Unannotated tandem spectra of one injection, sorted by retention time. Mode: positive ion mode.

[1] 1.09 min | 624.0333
289.944,3; 331.954,3; 413.975,5; 455.992,4; 475.993,5; 477.990,5; 540.010,13; 622.029,100

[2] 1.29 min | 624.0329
331.953,7; 351.956,4; 393.968,9; 413.976,5; 455.985,5; 475.990,6; 477.986,9; 540.008,13; 558.016,5; 622.027,100

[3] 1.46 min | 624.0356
289.944,3; 393.967,4; 475.993,5; 477.989,6; 540.003,11; 558.015,5; 622.029,100

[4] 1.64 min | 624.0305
331.954,4; 351.962,5; 393.971,5; 413.975,6; 455.987,5; 475.994,6; 477.985,14; 540.008,15; 558.021,10; 622.029,100

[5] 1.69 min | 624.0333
267.937,3; 289.944,4; 393.971,5; 413.978,4; 455.987,4; 475.994,5; 477.990,6; 540.009,11; 558.016,5; 622.030,100

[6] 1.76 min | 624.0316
287.943,4; 331.954,7; 393.970,7; 413.979,4; 455.984,6; 475.996,8; 477.992,11; 540.003,16; 558.015,4; 622.029,100

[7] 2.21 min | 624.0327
331.956,4; 351.959,6; 393.972,7; 415.967,5; 475.993,5; 477.987,8; 540.004,13; 558.017,7; 622.029,100; 624.030,3

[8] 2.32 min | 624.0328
287.949,4; 351.961,4; 393.968,6; 455.983,4; 475.992,6; 477.986,7; 540.004,13; 558.015,7; 622.029,100; 624.032,4

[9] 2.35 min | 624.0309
289.942,3; 331.953,5; 393.971,4; 413.977,3; 475.991,4; 477.986,5; 540.004,13; 558.020,4; 622.029,100

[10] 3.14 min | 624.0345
269.934,4; 289.941,4; 351.955,4; 393.969,7; 413.980,4; 455.988,4; 477.987,4; 540.004,13; 558.012,6; 622.028,100

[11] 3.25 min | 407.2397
257.149,8; 347.221,21; 359.218,8; 373.231,7; 375.209,13; 376.227,7; 389.234,11; 390.231,9; 405.182,7; 407.239,100

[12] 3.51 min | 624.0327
373.965,5; 393.968,5; 413.976,5; 455.985,5; 475.990,6; 477.989,9; 540.004,13; 558.017,7; 622.030,100; 624.033,6

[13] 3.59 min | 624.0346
331.951,4; 373.966,3; 393.971,5; 413.975,4; 455.986,4; 475.993,5; 477.987,8; 540.004,13; 622.029,100; 624.035,3

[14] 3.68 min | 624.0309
331.954,4; 391.982,3; 393.971,8; 411.977,5; 455.984,4; 475.992,10; 477.991,9; 540.005,11; 558.017,7; 622.030,100

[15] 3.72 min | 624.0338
290.930,3; 331.952,3; 413.975,4; 415.969,4; 455.985,5; 475.995,6; 477.991,6; 540.006,13; 558.021,6; 622.028,100

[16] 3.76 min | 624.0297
331.955,5; 351.958,5; 393.967,6; 413.974,5; 415.973,6; 455.987,6; 477.987,6; 540.006,12; 558.015,10; 622.029,100

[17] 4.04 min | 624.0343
331.954,5; 393.972,10; 413.978,4; 415.973,5; 455.986,6; 475.994,6; 477.990,7; 540.005,20; 622.029,100; 624.031,5

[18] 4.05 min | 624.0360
331.950,4; 351.957,4; 393.971,4; 413.979,3; 455.986,5; 475.996,9; 477.991,12; 540.005,17; 558.013,4; 622.028,100

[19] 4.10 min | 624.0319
331.953,5; 393.968,5; 455.987,5; 477.990,4; 540.006,12; 558.011,4; 622.029,100; 624.032,4

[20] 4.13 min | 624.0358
287.950,4; 289.940,4; 393.969,4; 413.975,6; 415.969,5; 455.984,7; 477.991,5; 540.004,11; 558.022,5; 622.029,100

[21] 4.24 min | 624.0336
289.942,3; 351.961,3; 393.971,5; 413.974,5; 455.982,5; 475.993,5; 477.985,7; 540.006,12; 622.029,100; 624.032,4

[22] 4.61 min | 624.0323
289.944,3; 329.957,4; 331.955,3; 393.968,8; 455.984,5; 475.993,4; 477.990,9; 540.007,10; 558.020,8; 622.031,100

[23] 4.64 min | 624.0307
269.936,4; 289.942,4; 331.956,5; 393.969,8; 455.989,4; 475.990,5; 477.990,7; 540.003,13; 558.017,6; 622.028,100

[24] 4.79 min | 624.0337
245.933,4; 331.955,4; 393.974,5; 475.992,4; 477.991,5; 540.008,11; 558.019,4; 622.029,100

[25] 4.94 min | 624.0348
289.945,5; 331.954,4; 351.962,5; 371.965,4; 393.969,8; 455.985,4; 475.989,7; 540.007,11; 558.013,5; 622.028,100

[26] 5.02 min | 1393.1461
567.118,7; 627.142,26; 628.147,10; 707.067,99; 708.071,27; 709.066,100; 710.071,33; 711.073,6; 750.082,3; 1393.156,4

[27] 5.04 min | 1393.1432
567.126,6; 627.140,22; 628.149,6; 707.068,99; 708.071,37; 709.067,100; 710.068,27; 711.076,5

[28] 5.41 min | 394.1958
91.053,7; 105.070,4; 114.042,4; 131.082,4; 139.042,5; 140.053,5; 152.051,7; 166.068,9; 178.066,4; 394.195,100

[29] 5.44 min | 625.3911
197.129,9; 290.923,11; 415.975,8; 477.997,12; 540.003,25; 558.016,10; 622.028,100; 622.101,13; 623.030,63; 625.390,22

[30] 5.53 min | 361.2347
175.111,5; 361.234,100

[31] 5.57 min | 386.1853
186.087,4; 348.515,3; 386.185,100

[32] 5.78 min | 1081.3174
151.037,27; 303.192,6; 353.229,100; 354.234,20; 421.198,14; 669.154,11; 749.078,29; 750.082,9; 751.079,39; 752.079,7

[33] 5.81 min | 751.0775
157.099,17; 223.148,52; 241.158,34; 279.173,33; 280.179,21; 297.183,20; 421.196,45; 669.148,39; 749.079,80; 751.076,100

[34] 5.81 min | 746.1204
181.104,53; 223.147,74; 224.153,62; 237.164,100; 241.160,69; 279.171,81; 421.198,86; 489.011,52; 547.031,56; 549.032,85

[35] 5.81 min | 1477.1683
421.200,16; 485.117,8; 549.112,15; 609.131,11; 669.150,28; 670.155,16; 749.078,84; 750.081,26; 751.077,100; 752.081,33

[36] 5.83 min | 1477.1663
549.110,20; 609.130,14; 669.151,40; 670.162,10; 749.079,100; 749.165,14; 750.081,34; 751.078,97; 752.081,40; 753.088,16

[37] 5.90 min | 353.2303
149.099,5; 151.036,100; 152.040,5; 237.103,5; 277.211,17; 303.194,28; 304.194,6; 353.228,94

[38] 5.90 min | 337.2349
119.086,8; 276.233,34; 277.233,20; 294.242,5; 335.216,6; 337.234,100

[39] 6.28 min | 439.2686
139.078,8; 167.071,6; 207.175,100; 208.175,15; 221.190,37; 222.192,8; 283.117,10; 305.215,15; 421.255,17; 439.269,14

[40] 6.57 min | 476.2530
143.033,17; 221.191,23; 253.069,10; 341.209,100; 342.214,13; 379.172,24; 439.274,23; 440.272,8; 461.250,68; 462.251,10

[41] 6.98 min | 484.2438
254.097,5; 304.186,4; 416.239,14; 448.268,25; 449.276,4; 484.242,100

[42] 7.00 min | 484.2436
172.096,4; 254.096,3; 334.185,2; 416.240,12; 417.238,4; 448.267,40; 449.269,13; 450.281,3; 484.243,100

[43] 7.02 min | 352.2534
311.180,28; 352.253,100

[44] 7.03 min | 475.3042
119.086,5; 147.116,15; 153.056,5; 161.095,6; 161.133,5; 221.117,6; 223.134,5; 315.194,23; 347.222,100; 348.225,25

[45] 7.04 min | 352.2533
309.168,22; 352.253,100

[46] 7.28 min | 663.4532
165.053,25; 317.209,12; 321.239,39; 343.217,15; 344.226,10; 349.237,10; 365.134,8; 367.244,100; 368.249,25; 663.451,13

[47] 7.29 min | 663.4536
165.053,37; 317.208,12; 319.220,7; 321.239,35; 322.241,8; 343.222,18; 367.244,100; 368.250,14; 661.367,7; 663.456,10

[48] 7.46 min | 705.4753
126.053,4; 135.076,6; 168.102,12; 201.131,4; 210.149,100; 211.151,18; 496.339,16; 497.338,9; 524.372,6; 705.466,5

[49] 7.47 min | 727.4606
210.148,3; 232.132,4; 250.141,5; 373.207,4; 473.254,7; 486.300,2; 504.308,2; 505.307,3; 518.319,3; 727.462,100

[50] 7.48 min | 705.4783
100.114,7; 126.059,7; 135.082,5; 168.102,10; 210.149,100; 211.151,24; 212.162,6; 496.341,14; 498.356,5; 705.479,5

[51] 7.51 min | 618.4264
168.003,26; 331.950,39; 341.178,32; 391.978,43; 393.971,52; 455.987,32; 477.985,44; 540.007,100; 558.015,27; 618.431,40

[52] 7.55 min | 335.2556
167.005,6; 239.036,3; 333.149,10; 335.255,100

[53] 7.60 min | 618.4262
331.952,33; 351.962,60; 393.970,56; 415.970,31; 455.988,70; 475.995,68; 477.990,30; 540.003,100; 558.023,53; 618.421,35

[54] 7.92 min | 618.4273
182.967,43; 269.936,50; 289.945,50; 290.928,42; 302.185,44; 455.982,48; 475.992,43; 477.988,100; 540.006,77; 558.013,50

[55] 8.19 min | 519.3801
349.210,5; 519.381,100

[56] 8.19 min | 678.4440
375.234,9; 449.334,8; 622.432,5; 640.453,11; 641.462,6; 642.468,21; 643.474,9; 676.433,22; 678.445,100

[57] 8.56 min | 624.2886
475.994,9; 531.235,11; 540.006,10; 549.249,17; 550.255,12; 559.234,15; 560.233,10; 591.258,18; 622.028,100; 624.288,50

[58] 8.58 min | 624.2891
351.962,7; 477.988,7; 515.245,11; 521.250,7; 531.238,10; 540.007,20; 549.251,10; 559.234,13; 622.027,100; 624.291,18

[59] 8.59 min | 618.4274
331.948,53; 393.972,98; 413.974,73; 457.993,48; 475.995,50; 477.993,47; 540.006,100; 558.002,39; 602.432,59; 618.423,46

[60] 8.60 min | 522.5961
254.096,5; 270.320,10; 522.596,100

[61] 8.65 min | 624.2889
503.242,20; 515.242,21; 531.237,39; 549.248,27; 550.254,34; 551.260,25; 559.231,39; 605.276,21; 622.028,89; 624.289,100

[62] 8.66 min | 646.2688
335.250,19; 337.309,29; 537.226,79; 538.230,52; 585.412,15; 602.412,23; 625.435,15; 626.435,22; 644.428,18; 646.268,100

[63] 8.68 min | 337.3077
257.253,4; 297.317,4; 298.314,2; 313.207,4; 335.254,7; 337.308,100

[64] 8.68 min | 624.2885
515.247,15; 531.236,20; 540.008,13; 549.246,22; 550.257,14; 551.261,17; 559.230,17; 605.277,17; 622.028,100; 624.287,69

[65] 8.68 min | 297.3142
95.086,5; 97.066,5; 111.117,4; 125.135,4; 239.238,28; 240.243,5; 257.247,100; 258.251,20; 275.257,23; 276.262,4

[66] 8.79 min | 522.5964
521.374,8; 522.597,100

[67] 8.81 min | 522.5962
270.312,5; 522.596,100

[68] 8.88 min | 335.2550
119.085,5; 335.255,100

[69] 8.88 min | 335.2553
333.279,4; 335.255,100

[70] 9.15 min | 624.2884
477.229,9; 477.990,11; 499.218,12; 535.272,12; 545.255,33; 546.259,13; 573.256,14; 605.274,10; 622.027,100; 624.289,61

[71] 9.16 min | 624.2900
535.267,19; 540.004,17; 545.252,66; 546.261,24; 564.273,15; 573.250,27; 574.251,15; 605.276,13; 622.029,100; 624.292,84

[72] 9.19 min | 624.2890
421.244,9; 477.991,9; 503.242,9; 535.267,9; 540.001,12; 545.253,40; 558.012,9; 573.252,14; 622.027,100; 624.288,44

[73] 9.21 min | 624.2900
503.242,12; 545.253,78; 546.260,27; 564.270,15; 573.249,29; 574.252,14; 605.274,24; 606.280,12; 622.030,74; 624.289,100

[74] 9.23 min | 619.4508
422.242,11; 459.216,10; 485.232,9; 503.247,9; 535.269,12; 540.006,10; 545.255,100; 564.273,11; 573.250,53; 605.273,43

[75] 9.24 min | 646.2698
537.220,13; 585.248,27; 586.253,15; 587.250,7; 595.224,14; 601.288,11; 613.242,9; 627.256,11; 643.445,10; 646.272,100

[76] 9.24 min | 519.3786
240.084,28; 270.317,51; 519.375,100

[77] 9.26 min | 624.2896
459.217,13; 535.269,12; 545.254,100; 546.258,35; 573.250,40; 574.253,14; 605.275,30; 606.277,13; 622.029,35; 624.290,77

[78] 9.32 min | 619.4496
331.956,39; 351.955,39; 393.970,40; 413.978,54; 475.994,100; 540.008,84; 545.253,52; 558.009,61; 573.251,34; 619.453,70

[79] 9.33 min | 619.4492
331.949,76; 413.980,43; 455.983,41; 477.989,52; 540.007,100; 545.255,41; 558.018,74; 573.247,97; 605.272,57; 619.451,55

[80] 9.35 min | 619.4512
135.115,45; 371.967,42; 415.977,46; 455.982,49; 475.994,47; 477.993,47; 540.008,68; 545.256,70; 558.016,59; 619.454,100

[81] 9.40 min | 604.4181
282.166,8; 492.298,6; 604.417,100

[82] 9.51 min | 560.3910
182.077,5; 200.128,4; 209.143,4; 560.392,100

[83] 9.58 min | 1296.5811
637.300,4; 659.284,100; 660.287,36; 660.443,4; 661.286,11

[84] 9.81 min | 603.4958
131.086,9; 212.090,8; 329.246,5; 547.272,13; 603.497,100

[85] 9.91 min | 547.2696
461.192,6; 473.202,12; 474.199,5; 476.217,9; 487.244,5; 489.227,8; 504.249,15; 516.247,9; 532.253,6; 547.268,100

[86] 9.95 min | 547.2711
461.198,10; 473.200,9; 476.218,8; 488.252,10; 504.251,7; 516.250,5; 517.247,5; 519.271,5; 532.246,5; 547.271,100

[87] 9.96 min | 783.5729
189.018,5; 195.131,4; 281.172,5; 301.139,6; 393.297,100; 394.298,28; 395.305,4; 413.266,58; 414.267,11; 505.335,4

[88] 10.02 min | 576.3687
196.093,9; 216.140,8; 218.142,4; 249.107,9; 361.235,26; 362.239,9; 387.249,22; 388.254,8; 574.415,7; 576.368,100

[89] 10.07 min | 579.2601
361.234,6; 420.227,6; 421.222,7; 453.226,7; 503.241,14; 504.244,16; 535.269,22; 536.276,9; 576.369,7; 579.258,100

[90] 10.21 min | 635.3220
461.239,8; 535.270,7; 545.249,8; 561.284,37; 562.284,27; 563.305,17; 607.304,6; 633.438,10; 633.500,7; 635.320,100

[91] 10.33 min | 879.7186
97.064,5; 103.075,6; 115.077,6; 451.355,100; 452.356,26; 453.359,6; 469.363,27; 470.367,17; 709.468,5; 879.718,9

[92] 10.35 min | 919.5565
504.248,12; 531.243,24; 532.243,15; 559.232,13; 591.258,100; 592.262,37; 593.263,12; 659.285,17; 677.294,17; 919.557,82

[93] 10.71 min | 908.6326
460.219,9; 520.242,18; 521.248,27; 606.277,15; 607.286,23; 608.283,14; 903.555,10; 904.565,100; 905.568,71; 906.574,24

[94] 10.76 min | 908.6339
520.245,31; 521.248,32; 606.282,25; 607.288,27; 608.289,12; 887.566,12; 888.560,15; 904.567,100; 905.568,87; 906.566,26

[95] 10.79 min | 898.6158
175.130,20; 519.240,27; 520.245,100; 546.375,19; 548.288,31; 562.358,23; 575.260,24; 606.282,98; 767.498,20; 886.555,22

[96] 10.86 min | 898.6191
115.074,34; 117.088,26; 175.133,29; 492.254,34; 520.245,94; 606.282,100; 635.281,32; 709.470,32; 885.546,39; 886.556,41

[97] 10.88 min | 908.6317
520.247,25; 521.250,24; 606.286,12; 607.287,13; 608.287,12; 767.509,11; 839.565,12; 904.567,100; 905.566,52; 906.577,17

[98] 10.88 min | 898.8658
115.075,30; 117.089,29; 161.119,46; 175.133,46; 424.277,37; 519.241,49; 520.247,70; 606.282,100; 651.420,26; 870.566,32

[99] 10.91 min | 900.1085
117.091,26; 219.157,22; 492.250,23; 519.238,48; 520.247,80; 521.249,22; 575.262,27; 606.285,100; 607.284,26; 887.554,21

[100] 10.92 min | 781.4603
175.133,10; 190.046,15; 321.205,8; 402.225,100; 403.228,26; 491.317,10; 607.406,9; 651.439,8; 665.440,11; 781.463,84

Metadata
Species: Cyanobacteria
Instrument: maXis
Data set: Cyanobacteria Plate 32 33 34
Keywords: cyanobacterial extracts
MassIVE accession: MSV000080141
